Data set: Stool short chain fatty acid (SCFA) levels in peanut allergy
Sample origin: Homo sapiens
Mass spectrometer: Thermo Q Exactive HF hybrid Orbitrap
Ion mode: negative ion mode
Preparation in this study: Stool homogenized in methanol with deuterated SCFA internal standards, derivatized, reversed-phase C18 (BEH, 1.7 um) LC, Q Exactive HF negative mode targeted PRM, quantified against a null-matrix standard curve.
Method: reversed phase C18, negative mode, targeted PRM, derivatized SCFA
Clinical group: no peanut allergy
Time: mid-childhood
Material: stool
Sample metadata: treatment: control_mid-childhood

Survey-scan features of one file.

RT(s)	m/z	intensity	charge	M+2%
642	265.181	5.2e3	-	-
642	343.159	4.4e3	-	-
642	179.892	4.1e3	-	-
642	375.182	8.1e3	-	-
642	410.861	5.0e3	-	-
643	284.925	4.4e3	-	-
643	157.871	5.5e3	-	-
643	207.102	1.7e4	-	-
643	171.831	6.3e3	-	-
643	322.914	4.1e3	-	-
644	334.881	4.3e3	-	-
644	369.128	3.8e3	-	-
644	319.080	5.8e3	-	-
644	322.066	2.5e4	1	-
644	342.183	1.6e4	-	-
644	409.167	8.7e3	-	-
644	259.856	4.1e3	-	-
644	388.859	4.1e3	-	-
644	154.932	3.9e3	-	-
644	255.151	2.2e4	-	-
644	325.080	8.4e3	-	-
644	152.022	6.3e3	-	-
644	362.173	5.8e3	-	-
644	432.866	4.4e3	-	-
644	244.948	3.9e3	-	-
645	297.062	1.0e4	-	-
645	185.081	4.9e3	-	-
645	495.099	3.8e3	-	-
645	438.874	5.6e3	-	-
645	150.982	4.5e3	-	-
645	211.097	1.4e4	-	-
645	229.145	1.2e4	-	-
645	222.899	5.3e3	-	-
645	311.852	4.6e3	-	-
645	234.934	4.5e3	-	-
645	159.102	4.1e3	-	-
646	157.871	5.7e3	-	-
646	171.831	5.4e3	-	-
646	343.175	4.6e3	-	-
646	268.869	4.4e3	-	-
646	314.152	4.4e3	-	-
646	325.288	8.4e3	-	-
646	235.990	8.0e3	-	-
646	397.227	5.6e3	-	-
646	322.894	3.9e3	-	-
646	286.097	2.4e4	-	-
646	297.243	1.2e4	-	-
646	251.117	5.7e3	-	-
647	313.116	1.9e4	-	-
647	427.111	9.8e3	-	-
647	296.125	7.5e3	-	-
647	288.094	6.8e3	-	-
647	349.008	5.5e3	-	-
647	411.161	5.3e3	-	-
647	157.871	5.0e3	-	-
647	357.175	1.7e4	1	-
647	347.011	8.9e3	-	-
647	318.027	7.5e3	-	-
647	171.831	5.1e3	-	-
647	381.115	4.6e3	-	-
647	174.001	4.0e3	-	-
647	445.084	5.5e3	-	-
647	451.131	5.2e3	-	-
648	315.181	4.1e3	-	-
648	199.936	3.8e3	-	-
648	214.107	3.7e3	-	-
648	436.102	7.5e3	-	-
648	252.883	4.0e3	-	-
648	413.147	5.2e3	-	-
648	150.946	4.4e3	-	-
648	201.932	4.3e3	-	-
648	222.984	3.8e3	-	-
648	481.135	4.5e3	-	-
648	210.983	4.1e3	-	-
649	330.959	1.5e4	-	-
649	297.062	1.0e4	-	-
649	157.871	4.6e3	-	-
649	226.918	4.6e3	-	-
649	316.891	4.1e3	-	-
649	175.968	3.8e3	-	-
649	171.831	7.1e3	-	-
649	411.894	3.8e3	-	-
649	438.874	3.8e3	-	-
650	157.872	6.8e3	-	-
650	185.118	6.3e3	-	-
650	174.997	5.2e3	-	-
650	184.895	4.3e3	-	-
650	185.006	4.2e3	-	-
650	319.888	4.2e3	-	-
650	327.859	4.0e3	-	-
650	325.289	8.5e3	-	-
650	235.990	8.1e3	-	-
650	341.143	5.3e3	-	-
650	314.152	4.5e3	-	-
650	345.864	4.1e3	-	-
650	382.862	3.9e3	-	-
650	297.244	1.1e4	-	-
650	317.831	4.7e3	-	-
650	449.151	8.9e3	-	-
650	234.158	3.7e3	-	-
651	483.333	2.2e4	1	-
651	437.108	6.6e3	-	-
651	323.115	4.7e3	-	-
651	369.121	6.0e3	-	-
651	273.084	4.5e3	-	-
651	259.856	3.8e3	-	-
651	297.062	9.7e3	-	-
652	171.831	7.8e3	-	-
652	365.889	5.2e3	-	-
652	281.899	3.9e3	-	-
652	248.891	3.8e3	-	-
652	343.080	1.0e4	-	-
652	325.081	8.5e3	-	-
652	157.872	5.7e3	-	-
652	495.099	5.3e3	-	-
652	272.045	4.8e3	-	-
652	407.151	4.7e3	-	-
652	315.834	4.1e3	-	-
652	187.133	1.2e4	-	-
652	168.836	4.2e3	-	-
652	458.862	4.1e3	-	-
652	432.866	3.8e3	-	-
652	350.061	2.2e4	-	-
652	307.080	1.8e4	-	-
652	241.914	4.7e3	-	-
653	297.244	1.0e4	-	-
653	420.067	7.7e3	-	-
653	287.913	4.9e3	-	-
653	351.901	4.3e3	-	-
653	255.882	3.9e3	-	-
653	325.289	7.5e3	-	-
653	181.016	4.4e3	-	-
653	351.124	1.2e4	-	-
653	150.982	4.0e3	-	-
653	305.119	8.8e3	-	-
653	235.990	8.0e3	-	-
653	159.102	3.9e3	-	-
654	278.134	1.1e4	-	-
654	392.127	9.9e3	-	-
654	356.229	9.1e3	-	-
654	427.859	4.2e3	-	-
654	322.893	3.9e3	-	-
654	464.277	4.9e3	-	-
654	341.130	4.0e3	-	-
654	200.933	3.9e3	-	-
654	324.140	1.2e4	-	-
654	385.170	4.6e3	-	-
655	325.081	7.5e3	-	-
655	275.115	6.6e3	-	-
655	233.910	3.8e3	-	-
655	274.047	4.8e3	-	-
656	321.121	6.5e3	-	-
656	389.108	5.4e3	-	-
656	483.333	4.5e3	-	-
656	199.097	3.7e3	-	-
657	265.142	1.9e4	-	-
657	413.159	1.5e4	1	-
657	174.997	5.2e3	-	-
657	235.098	4.2e3	-	-
657	150.946	4.5e3	-	-
658	171.831	7.5e3	-	-
658	411.894	4.3e3	-	-
